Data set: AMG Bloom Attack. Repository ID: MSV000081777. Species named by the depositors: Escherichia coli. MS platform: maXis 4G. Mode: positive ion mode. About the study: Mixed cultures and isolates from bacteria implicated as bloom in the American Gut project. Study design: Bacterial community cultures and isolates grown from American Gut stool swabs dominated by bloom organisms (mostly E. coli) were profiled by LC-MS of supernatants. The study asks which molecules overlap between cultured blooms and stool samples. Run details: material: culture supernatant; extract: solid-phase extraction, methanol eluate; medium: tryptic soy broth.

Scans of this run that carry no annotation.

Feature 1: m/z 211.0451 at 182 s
86.055 (237), 97.019 (21), 98.013 (104), 107.034 (12), 114.035 (20), 115.116 (18), 116.087 (12), 123.032 (20), 127.026 (28), 136.033 (46), 138.061 (58), 139.066 (51), 140.985 (33), 152.957 (16), 154.001 (57), 154.035 (39), 155.086 (40), 164.000 (19), 166.042 (16), 180.070 (13), 183.063 (85), 184.048 (17), 184.070 (29), 185.077 (18), 191.082 (29), 192.066 (31), 194.017 (13), 211.046 (999)

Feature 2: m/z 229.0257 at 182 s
85.004 (35), 93.983 (32), 107.992 (799), 109.000 (68), 110.027 (49), 119.986 (33), 120.027 (91), 122.039 (41), 125.021 (43), 137.011 (41), 138.014 (68), 144.015 (32), 148.005 (999), 149.013 (105), 166.005 (46), 169.018 (41), 172.014 (36), 173.977 (53), 174.014 (36), 181.012 (292), 182.072 (46), 185.069 (49), 210.010 (33), 210.982 (35), 211.021 (87), 214.017 (32), 227.025 (32), 229.026 (969)

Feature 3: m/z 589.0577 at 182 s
86.055 (77), 116.016 (57), 120.023 (40), 150.979 (229), 151.961 (59), 155.010 (38), 162.975 (143), 183.991 (182), 215.038 (43), 217.032 (41), 219.009 (142), 220.017 (36), 229.047 (281), 230.007 (63), 230.049 (63), 236.030 (376), 237.012 (63), 244.997 (155), 264.010 (292), 265.013 (52), 318.994 (78), 320.000 (39), 326.055 (999), 327.058 (178), 328.055 (37), 346.979 (57), 361.021 (40), 474.523 (58)

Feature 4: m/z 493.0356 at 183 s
124.017 (60), 137.990 (47), 140.003 (33), 152.000 (29), 154.048 (63), 194.027 (999), 195.029 (132), 215.040 (95), 223.040 (513), 224.043 (77), 251.022 (79), 269.023 (112), 279.003 (543), 280.006 (85), 348.029 (187), 349.032 (37), 376.011 (244), 377.013 (42), 447.052 (124), 448.056 (29), 475.036 (24), 493.034 (136)

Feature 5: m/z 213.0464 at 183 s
84.041 (28), 86.058 (28), 87.058 (30), 99.044 (30), 100.029 (22), 115.043 (25), 122.025 (17), 124.028 (21), 138.053 (27), 151.012 (14), 156.985 (20), 163.031 (16), 184.068 (44), 185.973 (19), 195.052 (25), 213.046 (999)

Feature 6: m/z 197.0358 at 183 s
86.055 (18), 98.014 (45), 100.030 (44), 108.032 (22), 113.036 (22), 123.034 (56), 124.039 (15), 124.057 (39), 135.031 (22), 135.975 (21), 136.033 (53), 141.071 (38), 147.994 (31), 149.037 (68), 150.022 (14), 151.013 (18), 152.017 (22), 153.038 (24), 154.000 (247), 155.011 (28), 169.053 (104), 178.035 (35), 180.007 (28), 197.037 (999)

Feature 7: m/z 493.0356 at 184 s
116.015 (23), 124.017 (82), 137.989 (59), 140.004 (24), 151.999 (25), 154.050 (64), 194.027 (999), 195.029 (94), 196.033 (21), 215.038 (86), 223.039 (546), 224.042 (61), 229.046 (28), 251.023 (76), 269.024 (125), 270.028 (21), 279.003 (711), 280.005 (102), 348.030 (221), 349.030 (48), 376.011 (236), 377.019 (53), 447.053 (132), 448.055 (26), 475.031 (21), 493.038 (162)

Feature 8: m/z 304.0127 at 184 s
105.020 (62), 114.999 (38), 117.015 (81), 119.018 (85), 128.001 (72), 129.007 (46), 132.010 (45), 132.040 (33), 158.020 (57), 169.981 (38), 170.988 (140), 171.991 (70), 172.976 (47), 174.011 (40), 183.988 (42), 186.005 (49), 188.054 (268), 188.990 (51), 192.016 (95), 229.973 (999), 230.048 (43), 230.979 (185), 234.041 (157), 258.025 (133), 276.027 (55), 286.009 (592), 287.014 (151), 304.013 (379)

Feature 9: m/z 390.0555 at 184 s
86.055 (55), 105.020 (40), 114.999 (23), 117.013 (41), 118.009 (41), 119.015 (26), 120.024 (219), 130.003 (81), 131.010 (35), 132.018 (426), 133.020 (42), 143.018 (42), 144.013 (26), 146.027 (24), 159.030 (30), 188.055 (959), 189.058 (117), 231.042 (57), 245.050 (228), 246.053 (36), 273.032 (327), 274.035 (59), 277.025 (999), 278.028 (119), 390.057 (615)

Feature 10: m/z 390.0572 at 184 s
86.055 (46), 91.012 (56), 98.050 (24), 105.020 (63), 116.014 (26), 117.008 (29), 118.011 (34), 119.017 (36), 120.024 (219), 128.002 (32), 130.003 (65), 132.018 (512), 133.020 (61), 143.017 (50), 144.016 (24), 146.025 (35), 159.028 (23), 188.055 (999), 189.059 (119), 217.067 (24), 231.043 (117), 245.050 (239), 246.055 (31), 273.032 (356), 274.034 (50), 277.025 (986), 278.029 (111), 390.057 (644)

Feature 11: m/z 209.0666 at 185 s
86.055 (110), 98.013 (52), 114.041 (35), 115.057 (342), 116.060 (61), 123.032 (44), 130.973 (38), 132.952 (33), 133.003 (63), 134.020 (89), 135.030 (150), 136.036 (131), 153.031 (438), 153.999 (66), 155.084 (57), 162.008 (33), 162.065 (49), 165.055 (38), 166.037 (61), 166.982 (64), 170.950 (42), 173.063 (36), 179.056 (63), 179.076 (38), 191.069 (322), 192.069 (56), 193.996 (33), 209.069 (999)

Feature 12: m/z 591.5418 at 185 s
86.056 (178), 116.014 (172), 120.026 (126), 136.012 (128), 144.015 (95), 154.052 (477), 182.032 (280), 183.041 (100), 183.062 (144), 197.036 (107), 212.987 (170), 215.038 (196), 226.998 (199), 229.047 (654), 230.006 (999), 236.031 (164), 244.997 (162), 264.012 (226), 266.989 (106), 326.058 (281), 342.021 (116), 344.022 (104), 345.020 (152), 365.048 (213), 366.035 (134), 391.039 (98), 583.050 (196), 589.032 (210)

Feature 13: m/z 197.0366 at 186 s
85.022 (22), 86.060 (25), 98.012 (57), 100.030 (25), 103.007 (21), 106.938 (17), 124.054 (78), 135.959 (10), 136.969 (28), 141.069 (58), 141.091 (17), 142.058 (23), 152.975 (24), 154.000 (68), 154.082 (17), 156.007 (22), 169.056 (136), 171.014 (21), 179.988 (14), 180.016 (17), 192.075 (17), 197.038 (999)

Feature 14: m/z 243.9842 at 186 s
86.056 (161), 91.010 (372), 98.013 (289), 103.005 (155), 105.020 (572), 108.003 (139), 108.978 (117), 120.020 (216), 126.020 (139), 128.003 (172), 135.032 (139), 139.980 (189), 152.021 (117), 152.986 (128), 158.023 (133), 168.003 (289), 170.016 (905), 181.016 (194), 195.973 (122), 197.995 (999), 198.057 (583), 210.967 (117), 216.001 (838), 216.994 (444), 217.035 (189), 218.000 (244), 225.057 (122), 241.949 (216)

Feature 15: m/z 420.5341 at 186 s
86.055 (199), 112.062 (146), 116.016 (197), 118.029 (276), 120.026 (183), 129.989 (126), 149.004 (146), 151.053 (211), 154.049 (999), 164.031 (309), 168.060 (286), 182.033 (335), 183.034 (136), 187.022 (158), 194.985 (134), 195.020 (203), 207.016 (461), 215.042 (213), 217.031 (260), 222.017 (126), 225.056 (280), 225.097 (264), 226.997 (248), 235.034 (286), 241.014 (128), 253.036 (615), 344.022 (152), 418.012 (142)

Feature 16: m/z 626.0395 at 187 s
116.016 (163), 159.975 (146), 177.978 (601), 178.980 (58), 183.064 (402), 184.068 (35), 187.958 (143), 204.978 (26), 205.961 (496), 206.964 (66), 211.046 (609), 212.048 (64), 216.972 (21), 229.049 (104), 255.005 (21), 273.008 (999), 274.011 (158), 300.990 (530), 301.991 (86), 326.056 (858), 327.059 (143), 397.998 (674), 399.001 (141), 483.047 (39), 484.048 (21), 511.031 (180), 512.034 (68), 626.039 (22)

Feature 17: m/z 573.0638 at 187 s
84.005 (58), 86.056 (198), 116.017 (103), 120.023 (232), 130.002 (73), 160.002 (119), 176.025 (390), 217.031 (56), 218.016 (999), 219.018 (105), 229.049 (832), 230.008 (122), 230.049 (71), 233.020 (67), 236.029 (113), 244.016 (133), 245.999 (365), 247.000 (76), 261.034 (57), 264.014 (57), 314.990 (85), 317.041 (356), 329.994 (84), 344.022 (64), 345.020 (730), 346.024 (200), 443.017 (100), 573.063 (157)

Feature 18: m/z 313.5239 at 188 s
86.056 (133), 116.015 (713), 117.018 (44), 131.994 (65), 159.976 (147), 177.978 (909), 178.980 (77), 183.064 (68), 186.010 (40), 187.958 (89), 204.977 (41), 205.961 (575), 206.963 (46), 211.046 (25), 216.973 (27), 230.980 (42), 255.008 (27), 273.008 (999), 274.012 (195), 275.008 (27), 300.990 (551), 301.991 (92)

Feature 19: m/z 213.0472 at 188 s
81.033 (36), 83.039 (14), 85.912 (10), 86.048 (18), 94.019 (13), 107.034 (12), 114.038 (19), 119.019 (16), 123.052 (23), 135.058 (17), 137.936 (22), 139.060 (24), 143.937 (17), 155.082 (17), 156.096 (23), 168.055 (22), 173.931 (15), 184.066 (21), 185.074 (16), 186.078 (16), 195.084 (14), 200.994 (8), 203.019 (23), 203.866 (12), 203.963 (17), 211.047 (26), 213.048 (999)

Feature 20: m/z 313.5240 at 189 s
86.055 (151), 116.016 (820), 117.018 (41), 131.995 (36), 132.979 (27), 159.976 (149), 177.979 (807), 178.982 (75), 183.064 (60), 186.013 (28), 187.958 (73), 205.960 (501), 206.963 (56), 216.971 (27), 230.980 (41), 255.009 (31), 273.008 (999), 274.011 (147), 275.015 (21), 300.990 (632), 301.994 (86)

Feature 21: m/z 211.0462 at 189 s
84.042 (13), 86.054 (113), 94.006 (11), 96.041 (11), 98.015 (58), 101.016 (17), 114.039 (39), 117.006 (16), 119.029 (14), 121.032 (29), 138.061 (34), 140.074 (12), 144.003 (14), 154.002 (95), 155.013 (15), 164.059 (13), 167.058 (13), 169.000 (21), 170.972 (15), 177.045 (14), 182.031 (15), 183.066 (53), 193.034 (11), 194.031 (11), 194.062 (16), 195.988 (13), 199.980 (13), 211.046 (999)

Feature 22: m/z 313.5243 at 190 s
86.055 (218), 116.016 (726), 117.019 (28), 131.993 (54), 132.979 (24), 154.089 (21), 159.975 (154), 177.979 (797), 178.983 (60), 183.064 (75), 187.960 (92), 198.055 (33), 200.071 (51), 204.976 (28), 205.960 (413), 206.963 (37), 211.047 (45), 230.986 (44), 255.009 (47), 256.012 (24), 273.009 (999), 274.011 (185), 275.013 (28), 300.991 (613), 301.994 (105), 302.990 (24)

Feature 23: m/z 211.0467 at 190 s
86.057 (165), 87.057 (17), 98.013 (62), 114.039 (57), 114.998 (45), 122.028 (29), 123.008 (12), 127.026 (35), 128.003 (13), 135.020 (21), 138.062 (48), 143.048 (17), 152.995 (15), 153.999 (95), 155.008 (29), 155.079 (13), 157.006 (19), 164.066 (14), 165.064 (13), 166.069 (21), 168.065 (13), 183.000 (26), 183.063 (90), 184.067 (13), 192.049 (16), 192.984 (17), 194.025 (26), 211.047 (999)

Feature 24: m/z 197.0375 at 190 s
98.011 (18), 99.012 (24), 100.028 (12), 103.907 (9), 113.012 (11), 120.015 (12), 124.056 (34), 126.107 (7), 128.995 (20), 141.070 (18), 150.042 (26), 151.049 (18), 152.037 (18), 152.983 (9), 154.003 (131), 155.005 (11), 156.007 (12), 162.991 (14), 168.066 (9), 169.002 (13), 169.056 (113), 169.093 (13), 170.060 (12), 172.989 (19), 180.029 (10), 197.037 (999)

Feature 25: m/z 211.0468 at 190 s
83.045 (14), 86.055 (143), 87.051 (12), 98.014 (70), 99.045 (12), 114.039 (58), 120.011 (18), 124.011 (11), 125.012 (10), 126.902 (12), 132.020 (12), 135.054 (13), 138.064 (62), 139.068 (13), 140.079 (12), 142.006 (15), 147.020 (12), 149.963 (14), 154.001 (130), 154.032 (11), 156.003 (22), 156.033 (16), 164.069 (9), 167.059 (10), 183.010 (39), 183.064 (99), 195.056 (10), 211.047 (999)

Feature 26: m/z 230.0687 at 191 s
86.055 (726), 87.059 (37), 99.034 (237), 99.097 (21), 132.014 (28), 132.040 (999), 132.954 (22), 133.042 (57), 181.013 (90), 182.013 (50), 184.083 (162), 230.072 (37)

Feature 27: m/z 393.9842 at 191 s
84.989 (131), 86.057 (111), 91.012 (157), 102.991 (473), 105.022 (102), 128.004 (105), 155.000 (161), 156.007 (157), 166.997 (171), 168.002 (264), 179.998 (145), 258.007 (96), 270.001 (104), 288.004 (114), 291.998 (398), 303.994 (847), 304.999 (119), 315.988 (380), 316.992 (141), 329.997 (282), 333.990 (817), 334.995 (204), 345.980 (125), 347.999 (184), 357.977 (140), 375.983 (199), 392.055 (345), 393.985 (999)

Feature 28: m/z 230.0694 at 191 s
86.056 (777), 87.056 (42), 99.034 (120), 109.052 (21), 132.041 (999), 133.046 (62), 155.077 (23), 181.014 (100), 184.082 (104), 212.014 (25), 230.072 (43)

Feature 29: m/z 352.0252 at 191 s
84.004 (64), 96.036 (28), 122.997 (126), 137.044 (38), 161.034 (27), 179.035 (632), 180.037 (58), 194.028 (75), 195.029 (25), 207.017 (22), 235.000 (999), 236.002 (122), 237.005 (25), 352.025 (411)

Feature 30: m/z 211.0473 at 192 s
84.917 (7), 86.055 (135), 87.061 (14), 96.042 (8), 97.020 (6), 98.014 (31), 99.013 (7), 110.019 (7), 114.038 (35), 124.991 (6), 126.996 (9), 128.029 (9), 137.008 (7), 138.063 (23), 154.004 (34), 155.015 (9), 155.078 (22), 167.078 (12), 169.980 (9), 179.996 (8), 183.064 (42), 184.065 (24), 185.084 (8), 188.984 (8), 194.996 (6), 211.048 (999)

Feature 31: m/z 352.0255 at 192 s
86.055 (45), 116.014 (36), 122.037 (40), 122.997 (170), 124.004 (40), 137.038 (80), 142.007 (28), 148.995 (28), 150.017 (27), 150.058 (30), 161.030 (34), 174.048 (34), 179.036 (637), 180.040 (39), 193.049 (31), 194.027 (203), 195.030 (42), 207.019 (66), 222.008 (56), 223.031 (40), 235.000 (999), 236.003 (109), 244.020 (46), 253.033 (31), 278.031 (28), 279.078 (82), 307.017 (46), 352.024 (613)

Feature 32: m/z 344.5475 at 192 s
84.001 (94), 102.008 (54), 115.031 (62), 123.034 (57), 129.989 (74), 130.994 (97), 135.027 (65), 137.042 (97), 140.078 (74), 144.013 (63), 147.007 (240), 151.052 (76), 153.030 (161), 154.030 (84), 179.035 (57), 186.997 (57), 187.959 (70), 193.080 (266), 194.082 (103), 202.030 (52), 208.018 (53), 209.052 (176), 221.063 (610), 222.064 (117), 226.999 (322), 234.027 (68), 244.018 (453), 249.046 (999)

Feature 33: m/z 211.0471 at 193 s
86.056 (124), 98.014 (43), 99.017 (7), 107.978 (10), 110.017 (6), 110.993 (9), 114.037 (17), 127.027 (5), 131.005 (6), 136.017 (7), 136.051 (5), 138.062 (35), 150.023 (5), 154.003 (23), 155.080 (17), 165.061 (7), 167.002 (7), 167.080 (8), 169.002 (10), 183.064 (43), 188.008 (7), 192.987 (7), 194.029 (15), 194.994 (8), 211.047 (999)

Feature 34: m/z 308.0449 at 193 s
91.012 (35), 109.050 (26), 118.015 (22), 118.993 (80), 122.987 (100), 127.053 (82), 136.013 (834), 137.018 (61), 146.974 (34), 147.981 (21), 164.978 (217), 173.973 (23), 181.996 (999), 183.002 (73), 184.003 (27), 188.979 (24), 192.048 (36), 262.062 (40)

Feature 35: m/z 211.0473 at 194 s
84.039 (8), 86.055 (121), 87.003 (7), 87.055 (8), 92.017 (7), 97.017 (8), 98.012 (30), 114.039 (44), 127.026 (7), 138.062 (9), 140.078 (7), 154.003 (33), 155.084 (8), 155.989 (7), 156.090 (8), 163.982 (7), 164.029 (13), 166.006 (7), 167.074 (9), 168.059 (9), 170.043 (9), 178.957 (7), 183.065 (51), 184.062 (18), 188.007 (8), 197.873 (10), 201.999 (11), 211.047 (999)

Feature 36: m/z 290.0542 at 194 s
110.021 (66), 116.013 (47), 135.003 (21), 135.997 (18), 136.050 (20), 137.006 (57), 143.976 (26), 147.983 (26), 148.016 (50), 159.019 (34), 164.007 (55), 164.047 (18), 165.064 (18), 167.973 (45), 176.001 (42), 177.006 (60), 203.981 (86), 204.990 (126), 205.996 (29), 232.011 (23), 245.019 (20), 247.018 (134), 248.026 (578), 249.030 (54), 251.033 (45), 262.068 (31), 288.047 (52), 290.053 (999)

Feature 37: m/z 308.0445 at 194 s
98.017 (35), 118.994 (125), 119.997 (32), 120.025 (51), 122.988 (89), 127.053 (89), 136.013 (999), 137.013 (67), 148.005 (35), 151.043 (35), 157.997 (61), 158.026 (32), 160.011 (43), 164.980 (394), 172.006 (53), 181.998 (708), 183.001 (44), 188.026 (35), 192.049 (74), 193.055 (45), 197.033 (41), 216.998 (31), 243.063 (36), 250.005 (32), 259.992 (37), 263.020 (33), 293.977 (46), 306.043 (36)

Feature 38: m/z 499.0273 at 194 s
86.054 (335), 122.041 (193), 136.012 (305), 144.016 (137), 150.024 (297), 164.990 (236), 180.017 (506), 182.037 (471), 207.018 (198), 209.030 (244), 217.030 (169), 229.047 (485), 230.047 (169), 243.983 (260), 244.018 (571), 244.993 (139), 267.986 (150), 273.009 (139), 286.030 (150), 306.078 (145), 315.026 (488), 343.008 (999), 344.010 (321), 368.002 (158), 370.993 (327), 383.053 (185), 468.001 (204), 497.025 (169)

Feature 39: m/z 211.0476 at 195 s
86.057 (157), 87.057 (23), 95.042 (20), 98.014 (85), 110.022 (12), 114.035 (52), 115.995 (14), 122.896 (13), 138.063 (60), 139.067 (11), 144.000 (12), 152.994 (9), 154.004 (73), 155.011 (14), 155.082 (19), 167.077 (13), 167.964 (8), 169.997 (10), 175.046 (11), 180.982 (23), 183.064 (102), 184.986 (10), 193.038 (9), 194.040 (9), 195.000 (12), 209.029 (14), 211.047 (999)

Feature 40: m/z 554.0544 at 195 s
84.005 (106), 86.056 (259), 101.024 (135), 120.024 (143), 125.997 (73), 154.052 (679), 167.041 (86), 181.013 (55), 182.033 (180), 194.029 (43), 195.023 (98), 208.995 (54), 217.031 (115), 218.037 (43), 226.003 (43), 227.002 (43), 245.002 (999), 246.005 (153), 253.074 (92), 281.060 (184), 314.044 (49), 342.026 (181), 355.000 (49), 368.058 (48), 455.059 (173), 456.063 (52), 472.085 (42), 551.041 (45)

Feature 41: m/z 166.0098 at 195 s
82.027 (373), 83.030 (132), 84.920 (225), 93.027 (235), 95.039 (96), 96.036 (932), 97.037 (67), 102.999 (74), 104.008 (106), 111.007 (112), 111.065 (514), 120.025 (919), 121.025 (141), 122.029 (164), 123.035 (87), 123.980 (125), 131.990 (67), 133.013 (77), 138.065 (999), 139.012 (90), 139.062 (565), 145.024 (122), 147.029 (87), 160.948 (80), 162.989 (90), 163.017 (71), 163.998 (84), 166.007 (173)

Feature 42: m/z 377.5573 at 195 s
84.041 (70), 91.011 (76), 105.024 (73), 129.987 (72), 137.010 (63), 143.975 (59), 147.009 (215), 148.011 (101), 165.991 (80), 168.996 (88), 169.060 (107), 174.048 (999), 175.048 (60), 178.941 (63), 183.998 (67), 188.056 (192), 226.999 (129), 242.063 (146), 244.016 (659), 246.998 (76), 261.040 (127), 273.023 (85), 287.079 (364), 288.090 (60), 315.062 (869), 316.064 (169), 319.047 (59), 376.039 (67)

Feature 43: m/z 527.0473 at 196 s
171.998 (163), 173.003 (23), 184.959 (22), 199.979 (999), 200.982 (112), 229.048 (178), 271.020 (190), 272.023 (50), 299.004 (327), 300.007 (56)

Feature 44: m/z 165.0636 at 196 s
82.028 (417), 84.917 (145), 91.008 (71), 96.037 (426), 97.045 (80), 102.920 (62), 111.066 (999), 112.068 (115), 112.912 (103), 120.027 (115), 122.025 (165), 122.041 (145), 122.989 (65), 124.936 (83), 132.997 (95), 133.016 (59), 134.022 (89), 136.972 (65), 138.017 (62), 138.061 (245), 138.971 (86), 139.062 (287), 143.928 (71), 150.006 (109), 155.960 (112), 158.961 (80), 161.926 (92), 161.997 (86)

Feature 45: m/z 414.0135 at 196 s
112.015 (195), 116.011 (253), 130.008 (781), 141.997 (271), 144.011 (342), 145.992 (462), 164.012 (258), 168.004 (395), 169.000 (559), 172.052 (346), 182.033 (537), 185.045 (213), 187.986 (999), 214.982 (422), 224.042 (244), 227.036 (231), 239.995 (275), 244.013 (377), 247.036 (342), 255.018 (204), 267.002 (209), 294.968 (404), 342.060 (253), 368.028 (928), 369.031 (324), 386.030 (799), 387.031 (284), 414.015 (955)

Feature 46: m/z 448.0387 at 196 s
86.057 (133), 118.030 (78), 120.025 (999), 121.029 (71), 130.009 (88), 132.041 (91), 142.002 (44), 166.995 (54), 168.003 (51), 169.000 (176), 170.020 (69), 180.000 (46), 187.983 (84), 206.020 (86), 214.982 (113), 216.002 (166), 229.049 (46), 254.996 (72), 255.036 (101), 265.032 (74), 288.999 (44), 298.990 (54), 317.007 (43), 331.019 (50), 402.001 (83), 419.999 (176), 421.002 (104), 446.026 (42)

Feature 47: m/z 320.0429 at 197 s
74.987 (51), 86.057 (53), 116.017 (553), 117.023 (53), 118.000 (95), 146.002 (174), 146.983 (81), 148.959 (91), 155.064 (100), 165.979 (405), 167.968 (58), 173.985 (98), 180.098 (54), 191.987 (714), 192.988 (108), 201.969 (64), 210.089 (157), 219.973 (462), 256.074 (460), 257.079 (134), 273.016 (68), 279.048 (78), 287.019 (999), 288.029 (78), 289.042 (60), 315.004 (333), 316.003 (200), 317.004 (48)

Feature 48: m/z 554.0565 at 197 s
84.005 (100), 86.056 (257), 87.061 (100), 101.024 (140), 116.017 (320), 120.024 (225), 144.014 (121), 152.037 (117), 154.051 (583), 172.031 (138), 182.029 (138), 183.068 (242), 184.016 (104), 195.027 (104), 210.003 (159), 213.031 (136), 217.034 (210), 230.008 (238), 244.021 (204), 245.003 (999), 246.009 (131), 253.072 (134), 281.053 (197), 342.027 (297), 360.037 (242), 455.049 (127), 472.086 (129), 551.026 (104)

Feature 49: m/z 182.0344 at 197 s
80.011 (265), 85.035 (31), 91.012 (39), 94.022 (60), 98.940 (56), 109.022 (32), 116.918 (45), 121.023 (74), 125.998 (88), 127.059 (43), 131.997 (44), 136.050 (342), 138.010 (76), 138.062 (37), 139.981 (33), 140.890 (39), 141.894 (51), 153.071 (116), 154.068 (36), 155.049 (102), 155.990 (33), 159.895 (110), 163.011 (66), 163.999 (72), 164.982 (35), 165.026 (62), 165.066 (39), 182.034 (999)

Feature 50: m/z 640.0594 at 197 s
116.017 (206), 154.052 (192), 173.988 (95), 182.035 (68), 183.066 (329), 184.070 (59), 191.989 (699), 192.987 (55), 201.971 (92), 211.049 (475), 219.972 (530), 220.974 (72), 229.051 (106), 263.021 (162), 281.058 (149), 287.020 (999), 288.022 (223), 315.002 (665), 316.007 (121), 326.059 (985), 327.065 (191), 360.029 (950), 361.030 (214), 412.012 (727), 413.014 (205), 497.060 (55), 525.041 (137), 526.046 (61)

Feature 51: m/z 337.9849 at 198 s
103.008 (90), 116.017 (70), 118.013 (75), 127.990 (72), 130.005 (141), 131.982 (47), 143.978 (98), 168.004 (59), 170.988 (123), 172.976 (81), 173.976 (44), 188.991 (62), 216.989 (89), 222.028 (117), 226.997 (43), 228.995 (55), 229.995 (44), 246.020 (61), 258.984 (59), 259.989 (129), 268.011 (159), 273.998 (753), 274.999 (100), 291.995 (54), 304.964 (90), 319.983 (999), 320.985 (118), 337.986 (184)
